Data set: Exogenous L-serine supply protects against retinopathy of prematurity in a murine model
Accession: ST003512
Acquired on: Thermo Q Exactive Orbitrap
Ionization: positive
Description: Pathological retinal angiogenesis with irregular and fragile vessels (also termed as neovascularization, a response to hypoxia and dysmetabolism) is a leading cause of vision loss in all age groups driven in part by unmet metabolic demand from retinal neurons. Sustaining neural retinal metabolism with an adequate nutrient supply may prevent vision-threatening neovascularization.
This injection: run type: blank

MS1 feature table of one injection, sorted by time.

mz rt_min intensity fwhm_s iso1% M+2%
87.0445 23.04 6.3e3 14 - -
105.9536 23.07 3.3e4 18 - -
380.8573 23.07 8.3e3 57 - -
135.1014 23.07 6.6e3 30 - -
151.0113 23.09 9.8e3 754 - -
298.9018 23.09 7.0e3 21 - -
120.9722 23.09 6.6e3 37 - -
122.9695 23.09 6.1e3 8 - -
97.0651 23.11 7.0e3 204 - -
84.4418 23.11 6.6e3 22 - -
166.0859 23.11 5.8e3 58 - -
240.9175 23.14 1.4e4 160 - -
365.0475 23.14 1.4e4 176 - -
190.1626 23.14 5.8e3 36 - -
323.0005 23.16 1.7e4 171 - -
151.1226 23.16 7.2e3 118 - -
145.1332 23.16 6.4e3 29 - -
300.8842 23.23 1.3e4 130 - -
338.8691 23.23 6.4e3 28 - -
122.0080 23.25 9.1e3 145 - -
112.0758 23.25 6.7e3 43 - -
255.9741 23.25 6.5e3 28 - -
78.9847 23.27 6.0e3 47 - -
131.0895 23.30 6.7e3 17 - -
192.1588 23.30 6.1e3 12 - -
221.7578 23.30 6.0e3 84 - -
161.0917 23.30 5.6e3 34 - -
105.9536 23.34 3.2e4 52 - -
145.0134 23.34 2.1e4 44 - -
74.1084 23.34 1.2e4 88 - -
123.5942 23.34 1.1e4 33 - -
169.1331 23.34 6.8e3 46 - -
132.0474 23.34 5.8e3 34 - -
229.1540 23.34 5.6e3 27 - -
140.9588 23.37 1.4e4 131 - -
298.0209 23.37 7.3e3 32 - -
143.0106 23.37 5.8e3 29 - -
120.0808 23.37 5.6e3 26 - -
156.1492 23.37 5.6e3 26 - -
199.1423 23.39 6.4e3 18 - -
